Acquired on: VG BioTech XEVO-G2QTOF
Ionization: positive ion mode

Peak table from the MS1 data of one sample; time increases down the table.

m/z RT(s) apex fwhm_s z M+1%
613.163 57 5.8e2 1 - -
414.045 57 5.7e2 1 - -
102.091 57 5.0e2 2 - -
712.704 57 4.7e2 1 - -
161.044 57 3.8e2 3 - -
664.133 57 3.8e2 1 - -
173.097 57 3.6e2 2 - -
460.206 57 8.1e2 1 - -
397.043 57 7.4e2 2 - -
723.197 57 5.9e2 2 - -
171.028 57 3.9e2 3 - -
83.049 57 3.8e2 3 - -
150.079 57 3.8e2 1 - -
291.052 57 3.3e2 1 - -
198.149 58 7.6e2 3 - -
384.082 58 6.0e2 1 - -
159.029 58 4.3e2 1 - -
576.089 58 3.8e2 1 - -
265.013 58 3.4e2 3 - -
175.024 58 5.3e2 2 - -
178.044 58 3.9e2 2 - -
348.083 58 3.2e2 1 - -
115.040 58 8.1e2 1 - -
531.070 58 3.7e2 1 - -
136.062 58 3.6e2 1 - -
256.082 58 3.4e2 2 - -
324.013 58 3.4e2 1 - -
712.208 58 3.3e2 1 - -
650.207 58 3.2e2 1 - -
187.107 58 5.5e2 1 - -
128.067 58 5.3e2 1 - -
837.110 58 4.8e2 1 - -
572.070 58 4.2e2 3 1 41
321.967 58 4.0e2 1 - -
194.071 58 4.0e2 1 - -
158.117 58 3.6e2 2 - -
738.133 58 3.5e2 1 - -
144.102 58 7.8e2 3 - -
410.019 58 6.2e2 1 - -
277.935 58 4.6e2 1 - -
414.038 58 4.4e2 1 - -
294.004 58 4.4e2 2 1 32
363.973 58 4.3e2 2 - -
181.047 58 4.3e2 2 - -
150.077 58 3.7e2 1 - -
836.145 58 3.6e2 2 - -
613.171 58 3.4e2 2 - -
264.019 58 3.2e2 2 - -
204.125 58 3.0e2 2 - -
384.089 58 3.0e2 1 - -
128.071 58 8.3e2 1 - -
739.164 58 4.1e2 1 - -
494.009 58 3.0e2 1 - -
664.125 58 4.8e2 3 - -
229.976 58 3.7e2 3 - -
101.024 58 3.1e2 4 - -
230.993 59 4.3e2 1 - -
336.019 59 3.8e2 1 - -
130.086 59 3.7e2 2 - -
306.008 59 3.2e2 1 - -
277.000 59 3.0e2 1 - -
230.990 59 5.7e2 3 - -
198.151 59 5.0e2 3 - -
613.161 59 3.3e2 1 - -
119.089 59 3.4e2 3 - -
233.983 59 3.1e2 3 - -
160.105 59 3.1e2 1 - -
290.079 59 3.1e2 1 - -
204.091 59 3.8e2 1 - -
278.978 59 3.0e2 1 - -
225.020 59 3.0e2 1 - -
494.996 59 3.2e2 1 - -
136.060 59 3.0e2 1 - -
264.020 59 3.1e2 1 - -
256.082 59 4.2e2 1 - -
277.936 60 5.1e2 3 - -
605.020 60 3.4e2 1 - -
104.107 60 3.3e2 3 - -
147.064 60 3.1e2 2 - -
363.972 60 4.3e2 2 - -
405.009 60 7.8e2 6 - -
277.942 60 3.7e2 1 - -
286.920 60 3.2e2 2 - -
517.004 60 3.1e2 1 - -
141.958 60 4.2e2 2 - -
322.960 60 3.7e2 1 - -
205.951 61 8.3e2 1 - -
186.115 61 6.0e2 1 - -
230.994 61 5.8e2 1 - -
175.024 61 5.0e2 2 - -
291.022 61 3.2e2 6 - -
356.154 61 3.5e2 1 - -
396.028 62 3.8e2 1 - -
233.060 62 4.7e2 3 - -
261.042 62 3.2e2 1 - -
141.956 62 3.2e2 1 - -
346.050 62 3.3e2 1 - -
286.926 62 3.3e2 1 - -
363.970 63 3.2e2 3 - -
396.036 63 6.4e2 1 - -
275.989 63 5.6e2 1 - -
396.044 63 3.5e2 1 - -
198.147 63 3.0e2 2 - -
230.989 63 5.0e2 3 - -
128.951 65 3.7e2 4 - -
101.023 65 3.7e2 5 - -
206.956 65 3.1e2 2 - -
231.964 65 4.5e2 2 - -
335.978 65 4.4e2 2 - -
101.025 65 3.5e2 2 - -
275.985 65 3.0e2 1 - -
286.920 65 6.5e2 2 - -
275.974 65 3.5e2 2 1 22
177.956 65 4.5e2 6 - -
231.967 66 6.7e2 3 - -
286.927 66 3.2e2 1 - -
405.011 66 5.0e2 1 - -
310.087 66 3.7e2 2 - -
138.055 66 3.0e2 1 - -
230.991 66 5.7e2 1 - -
206.957 66 5.3e2 0 - -
160.061 66 4.6e2 3 - -
229.975 66 5.2e2 7 - -
259.966 66 3.1e2 1 - -
278.974 66 4.4e2 3 - -
381.079 67 5.0e2 1 - -
363.965 67 3.0e2 1 - -
162.022 67 3.8e2 2 - -
89.023 67 6.5e2 3 - -
286.918 67 6.0e2 3 - -
159.946 67 3.9e2 1 - -
405.008 68 3.1e2 2 - -
206.958 68 4.7e2 1 - -
134.043 68 3.9e2 1 - -
150.058 68 5.6e2 2 - -
143.034 68 4.3e2 2 - -
379.969 68 6.6e2 2 - -
150.063 68 3.2e2 2 - -
286.922 69 5.2e2 1 - -
380.971 69 6.8e2 3 - -
113.964 69 5.2e2 3 - -
162.021 69 4.2e2 2 - -
363.971 69 4.0e2 5 - -
131.032 69 5.0e2 4 - -
322.973 69 6.3e2 1 - -
381.072 69 3.4e2 2 - -
263.956 70 4.7e2 1 - -
422.979 70 3.3e2 1 - -
133.031 70 3.6e2 4 - -
277.933 70 3.2e2 2 - -
335.946 70 4.2e2 1 - -
421.972 70 3.6e2 1 - -
277.968 70 3.1e2 1 - -
381.085 70 3.5e2 1 - -
233.057 70 3.3e2 1 - -
201.960 70 5.0e2 2 - -
229.950 70 3.6e2 2 - -
202.946 70 3.1e2 1 - -
205.949 70 4.5e2 3 - -
287.978 70 3.2e2 1 - -
309.098 71 4.7e2 1 - -
131.035 71 4.5e2 2 - -
128.950 71 4.1e2 1 - -
263.951 71 6.3e2 1 - -
148.060 71 6.2e2 3 - -
421.979 71 3.4e2 1 - -
310.088 71 3.9e2 2 - -
202.951 71 5.6e2 2 - -
246.954 71 3.0e2 1 - -
291.948 72 3.4e2 2 - -
72.081 72 6.9e2 3 - -
177.044 72 3.3e2 1 - -
128.070 72 7.3e2 2 - -
394.981 72 4.0e2 2 - -
335.937 72 8.3e2 1 1 28
263.015 73 4.1e2 3 - -
291.950 73 5.6e2 2 - -
256.082 73 3.1e2 1 - -
438.983 73 8.5e2 2 - -
140.005 73 3.8e2 1 - -
130.021 73 5.2e2 3 - -
124.039 74 4.9e2 2 - -
201.955 74 8.2e2 5 1 24
264.963 74 3.3e2 1 - -
287.983 74 3.3e2 2 - -
291.949 75 6.4e2 1 - -
158.961 75 6.3e2 3 1 18
335.942 75 8.3e2 1 - -
394.987 75 4.2e2 5 - -
150.056 75 3.4e2 1 - -
189.041 75 4.3e2 2 - -
113.963 75 3.4e2 3 - -
130.051 76 5.8e2 2 - -
391.977 76 3.0e2 1 - -
277.032 76 5.0e2 2 - -
150.056 76 4.0e2 1 - -
140.005 76 4.0e2 2 - -
130.020 76 4.7e2 2 - -
287.981 76 3.4e2 3 - -
130.966 77 4.8e2 2 - -
394.979 77 3.3e2 1 - -
310.093 77 4.4e2 0 - -
202.952 77 4.8e2 4 - -
277.028 77 4.7e2 1 - -
310.085 77 4.9e2 0 - -
172.096 77 3.2e2 2 - -
348.066 78 3.6e2 1 1 29
335.977 78 4.1e2 2 1 26
394.986 78 3.0e2 2 - -
291.951 78 4.4e2 1 - -
189.041 78 3.5e2 1 - -
335.942 79 6.9e2 3 - -
189.038 79 3.4e2 1 - -
348.070 79 6.4e2 2 1 15
348.073 80 4.7e2 2 1 20
128.949 80 3.1e2 1 - -
394.991 80 3.2e2 1 - -
287.980 80 4.5e2 2 - -
158.961 80 6.3e2 4 1 13
142.123 80 6.3e2 1 - -
104.053 80 3.0e2 3 - -
438.992 81 3.9e2 2 - -
291.952 81 4.1e2 2 - -
128.951 81 3.2e2 5 - -
251.070 81 3.8e2 1 - -
68.997 81 3.6e2 1 - -
202.957 81 4.1e2 1 - -
291.959 81 3.4e2 0 - -
189.037 82 3.7e2 3 - -
438.980 83 5.6e2 1 - -
335.941 83 8.1e2 7 - -
231.100 83 3.4e2 1 - -
181.042 83 3.2e2 2 - -
148.060 83 4.2e2 2 - -
245.057 84 3.3e2 3 - -
202.950 84 3.8e2 1 - -
311.092 84 3.7e2 4 - -
290.078 84 3.0e2 1 - -
394.987 84 5.1e2 3 - -
198.149 84 3.3e2 1 - -
291.063 84 4.4e2 2 - -
251.067 84 3.7e2 3 - -
76.022 84 3.0e2 1 - -
230.994 85 6.8e2 1 - -
142.122 85 3.0e2 1 - -
140.007 85 5.1e2 1 - -
180.049 86 3.6e2 1 - -
202.951 86 3.4e2 1 - -
148.058 86 4.2e2 1 - -
391.978 86 3.0e2 2 - -
198.149 86 4.2e2 1 - -
130.965 86 3.1e2 3 - -
439.989 86 3.0e2 2 - -
439.978 86 3.3e2 1 - -
264.962 86 3.3e2 1 - -
287.976 86 3.0e2 2 - -
347.972 86 3.0e2 2 - -
242.983 86 3.1e2 3 - -
158.962 87 4.5e2 0 - -
202.954 87 4.8e2 3 - -
193.033 88 3.5e2 5 - -
212.005 88 3.4e2 1 - -
128.951 88 3.2e2 1 - -
394.987 88 8.0e2 4 - -
202.949 88 3.3e2 1 - -
291.951 88 6.7e2 6 - -
68.995 88 3.1e2 1 - -
440.985 89 4.7e2 2 - -
68.998 89 4.5e2 0 - -
215.015 89 5.1e2 3 - -
158.017 89 3.1e2 1 - -
391.992 89 3.9e2 2 - -
212.009 89 5.5e2 2 - -
287.981 89 4.1e2 3 - -
309.088 89 3.9e2 1 - -
190.069 89 4.6e2 1 - -
201.961 89 4.5e2 1 - -
246.953 89 3.2e2 1 - -
440.978 89 3.0e2 2 - -
347.974 90 3.7e2 1 - -
130.021 90 7.0e2 6 - -
140.006 90 6.6e2 4 - -
263.953 90 6.9e2 1 - -
335.934 90 5.8e2 1 - -
158.015 90 3.3e2 2 - -
193.037 90 3.1e2 1 - -
287.978 91 3.0e2 1 - -
291.949 91 4.8e2 1 1 24
287.983 91 3.3e2 1 - -
179.046 91 3.6e2 1 - -
291.951 91 5.2e2 2 - -
148.060 92 7.1e2 2 - -
201.960 92 4.8e2 1 - -
391.979 92 3.1e2 1 - -
130.967 92 3.0e2 1 - -
335.940 92 6.8e2 4 - -
215.015 92 3.9e2 1 - -
202.952 92 4.2e2 1 - -
172.061 93 3.7e2 4 - -
123.055 93 3.3e2 1 - -
140.007 93 3.6e2 1 - -
172.093 93 3.2e2 1 - -
291.948 94 3.8e2 1 - -
165.051 94 3.2e2 2 - -
113.962 94 3.0e2 2 - -
136.075 94 3.2e2 2 - -
175.026 94 3.9e2 4 - -
172.058 94 4.3e2 2 - -
128.952 96 3.6e2 3 - -
182.078 96 5.8e2 1 - -
111.009 97 4.8e2 1 - -
335.945 97 4.0e2 1 - -
202.949 97 3.8e2 4 - -
201.957 97 4.1e2 1 - -
308.094 98 6.8e2 1 - -
148.063 98 4.8e2 1 - -
263.953 98 3.1e2 1 - -
147.027 99 3.4e2 2 - -
136.076 99 3.3e2 1 - -
165.054 99 5.4e2 9 - -
202.949 100 3.7e2 2 - -
157.013 101 5.0e2 4 - -
165.057 101 4.9e2 1 - -
128.950 101 4.8e2 2 - -
184.983 101 3.0e2 0 - -
130.966 103 6.8e2 5 - -
202.951 103 3.7e2 1 - -
113.963 103 3.2e2 3 - -
172.061 104 7.0e2 2 - -
202.948 104 3.1e2 1 - -
128.951 104 4.5e2 2 - -
261.941 104 3.9e2 1 - -
319.981 104 3.3e2 2 - -
407.993 105 3.3e2 1 - -
130.964 105 5.9e2 1 - -
198.148 105 3.8e2 3 - -
230.989 105 3.8e2 1 - -
189.955 105 3.6e2 1 - -
251.138 105 4.7e2 3 - -
221.091 106 3.4e2 1 - -
241.154 106 3.0e2 1 - -
113.963 106 3.6e2 3 - -
407.999 106 4.1e2 1 - -
73.029 106 3.0e2 1 - -
261.941 106 3.2e2 2 - -
175.086 106 4.8e2 1 - -
221.088 106 3.6e2 2 - -
221.092 107 4.2e2 1 - -
202.951 107 3.1e2 1 - -
183.083 107 4.8e2 2 - -
213.978 107 4.1e2 3 - -
113.967 107 3.0e2 1 - -
147.044 107 4.5e2 3 - -
119.049 107 3.0e2 1 - -
123.046 107 3.2e2 1 - -
221.090 108 3.2e2 1 - -
307.582 108 4.3e2 1 - -
251.143 108 3.2e2 2 - -
122.069 109 3.2e2 2 - -
138.091 109 7.0e2 3 - -
186.955 109 3.2e2 1 - -
202.952 109 3.1e2 1 - -
182.083 109 4.9e2 1 - -
136.069 109 3.3e2 1 - -
165.051 110 3.1e2 1 - -
152.058 110 3.8e2 0 - -
138.093 110 4.0e2 1 - -
308.090 111 7.3e2 1 - -
202.950 111 3.9e2 2 - -
307.584 111 3.6e2 2 - -
176.039 111 3.7e2 2 - -
138.999 111 3.1e2 1 - -
182.984 111 4.2e2 1 - -
269.104 112 6.7e2 2 - -
241.156 112 3.2e2 1 - -
186.958 113 3.7e2 1 - -
176.037 113 4.3e2 1 - -
128.954 113 3.2e2 1 - -
186.953 113 3.1e2 1 - -
307.082 113 6.9e2 1 - -
202.951 113 6.2e2 2 - -
308.095 114 4.7e2 1 - -
202.183 114 3.0e2 1 - -
202.180 115 5.6e2 2 - -
307.082 115 5.5e2 2 - -
202.952 115 5.0e2 4 - -
142.122 115 3.3e2 2 - -
171.994 115 3.4e2 1 - -
113.963 115 3.3e2 1 - -
186.956 115 3.7e2 3 - -
284.098 116 5.1e2 3 - -
139.002 116 4.0e2 3 - -
130.047 116 3.8e2 1 - -
268.106 116 6.0e2 1 - -
308.092 116 4.5e2 1 - -
152.054 116 6.3e2 1 - -
202.178 116 3.1e2 2 - -
148.063 116 3.3e2 1 - -
152.058 117 6.2e2 1 - -
169.979 117 3.3e2 1 - -
